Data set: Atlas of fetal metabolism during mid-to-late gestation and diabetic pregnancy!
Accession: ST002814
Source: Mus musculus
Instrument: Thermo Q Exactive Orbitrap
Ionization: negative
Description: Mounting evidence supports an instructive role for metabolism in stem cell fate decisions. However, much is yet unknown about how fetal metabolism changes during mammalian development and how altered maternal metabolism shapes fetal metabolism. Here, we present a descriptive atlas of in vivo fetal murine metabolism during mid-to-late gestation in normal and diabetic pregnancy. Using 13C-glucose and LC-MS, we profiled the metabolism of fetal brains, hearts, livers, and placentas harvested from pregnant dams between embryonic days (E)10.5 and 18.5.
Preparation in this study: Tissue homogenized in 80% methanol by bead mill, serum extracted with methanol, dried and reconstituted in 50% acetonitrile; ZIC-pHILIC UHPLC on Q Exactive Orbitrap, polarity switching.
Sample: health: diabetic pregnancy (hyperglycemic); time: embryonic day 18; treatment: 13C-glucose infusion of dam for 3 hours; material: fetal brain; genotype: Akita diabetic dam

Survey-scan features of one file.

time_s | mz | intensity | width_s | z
1202 | 187.933 | 1.0e4 | 35 | -
1202 | 264.900 | 9.6e3 | 31 | -
1202 | 466.787 | 9.2e3 | 17 | -
1202 | 388.851 | 8.6e3 | 166 | -
1206 | 238.888 | 5.5e4 | 45 | -
1206 | 270.892 | 4.3e4 | 35 | -
1206 | 366.842 | 2.9e4 | 28 | -
1206 | 250.917 | 2.3e4 | 42 | -
1206 | 287.991 | 1.5e4 | 42 | -
1206 | 292.874 | 1.4e4 | 31 | -
1206 | 410.820 | 1.4e4 | 49 | -
1206 | 432.813 | 1.3e4 | 28 | -
1206 | 240.921 | 1.3e4 | 38 | -
1206 | 310.884 | 1.0e4 | 59 | -
1206 | 224.907 | 9.5e3 | 17 | -
1210 | 244.904 | 1.0e5 | 49 | -
1210 | 310.876 | 4.2e4 | 70 | -
1210 | 282.902 | 3.1e4 | 35 | -
1210 | 123.945 | 2.0e4 | 28 | -
1210 | 196.930 | 1.3e4 | 38 | -
1210 | 330.858 | 1.3e4 | 59 | -
1210 | 322.869 | 1.2e4 | 38 | -
1210 | 349.991 | 9.2e3 | 28 | -
1213 | 327.983 | 1.9e4 | 49 | -
1213 | 370.850 | 1.8e4 | 59 | -
1213 | 304.859 | 1.7e4 | 49 | -
1213 | 240.888 | 1.3e4 | 66 | -
1213 | 393.955 | 1.3e4 | 46 | -
1213 | 392.832 | 1.2e4 | 59 | -
1213 | 316.879 | 1.0e4 | 107 | -
1213 | 140.010 | 7.9e3 | 121 | -
1213 | 382.861 | 7.8e3 | 48 | -
1213 | 442.827 | 7.8e3 | 42 | -
1217 | 288.894 | 2.4e4 | 173 | -
1220 | 120.971 | 1.6e5 | 486 | -
1220 | 182.956 | 4.7e4 | 31 | -
1220 | 350.868 | 1.5e4 | 59 | -
1223 | 416.839 | 9.1e3 | 52 | -
1223 | 166.029 | 7.9e3 | 63 | -
1227 | 178.902 | 1.4e4 | 220 | -
1230 | 166.060 | 1.1e4 | 63 | -
1230 | 306.075 | 8.2e3 | 59 | -
1234 | 266.928 | 3.0e4 | 159 | -
1234 | 306.896 | 1.6e4 | 162 | -
1234 | 224.914 | 1.5e4 | 172 | -
1234 | 83.992 | 9.9e3 | 152 | -
1237 | 122.966 | 1.9e5 | 189 | -
1237 | 272.921 | 8.4e3 | 93 | -
1241 | 300.915 | 1.5e4 | 159 | -
1241 | 288.885 | 1.3e4 | 152 | -
1244 | 171.959 | 1.3e4 | 210 | -
1244 | 318.856 | 8.3e3 | 66 | -
1248 | 184.892 | 1.3e4 | 76 | -
1248 | 182.998 | 1.1e4 | 35 | -
1248 | 166.060 | 1.0e4 | 25 | -
1251 | 194.951 | 1.2e5 | 162 | -
1251 | 140.976 | 8.6e4 | 186 | -
1251 | 200.956 | 7.2e4 | 163 | -
1251 | 74.992 | 6.4e4 | 111 | -
1251 | 118.950 | 1.7e4 | 179 | -
1251 | 260.922 | 1.1e4 | 156 | -
1251 | 232.936 | 9.4e3 | 152 | -
1255 | 184.966 | 1.0e5 | 225 | -
1255 | 183.027 | 3.4e4 | 24 | -
1258 | 154.958 | 4.7e4 | 179 | -
1258 | 178.974 | 2.8e4 | 166 | -
1258 | 194.963 | 1.8e4 | 149 | -
1258 | 184.986 | 1.5e4 | 135 | -
1262 | 234.956 | 1.1e4 | 142 | -
1262 | 224.946 | 9.8e3 | 152 | -
1262 | 156.011 | 7.9e3 | 101 | -
1268 | 184.952 | 1.5e4 | 111 | -
1268 | 255.917 | 1.4e4 | 165 | -
1268 | 99.007 | 8.9e3 | 28 | -
1268 | 209.089 | 7.8e3 | 90 | -
1272 | 312.900 | 1.9e4 | 159 | -
1276 | 134.984 | 7.6e4 | 159 | -
1276 | 296.881 | 1.8e4 | 214 | -
1276 | 152.925 | 8.2e3 | 145 | -
1279 | 234.943 | 3.7e4 | 159 | -
1279 | 160.963 | 2.2e4 | 159 | -
1279 | 182.898 | 1.8e4 | 21 | -
1279 | 182.979 | 1.7e4 | 38 | -
1279 | 181.957 | 1.2e4 | 152 | -
1279 | 505.986 | 1.1e4 | 223 | -
1279 | 298.939 | 8.1e3 | 138 | -
1279 | 133.017 | 8.0e3 | 145 | -
1282 | 294.910 | 3.8e4 | 165 | -
1282 | 176.940 | 2.5e4 | 159 | -
1282 | 158.942 | 2.1e4 | 165 | -
1282 | 78.957 | 1.8e4 | 231 | -
1282 | 234.931 | 1.7e4 | 165 | -
1282 | 268.919 | 1.2e4 | 138 | -
1282 | 294.922 | 9.7e3 | 128 | -
1286 | 166.060 | 1.4e4 | 69 | -
1286 | 138.029 | 8.2e3 | 28 | -
1289 | 192.918 | 1.0e4 | 138 | -
1289 | 342.871 | 8.3e3 | 138 | -
1293 | 256.915 | 8.7e3 | 145 | -
1296 | 138.981 | 1.3e4 | 197 | -
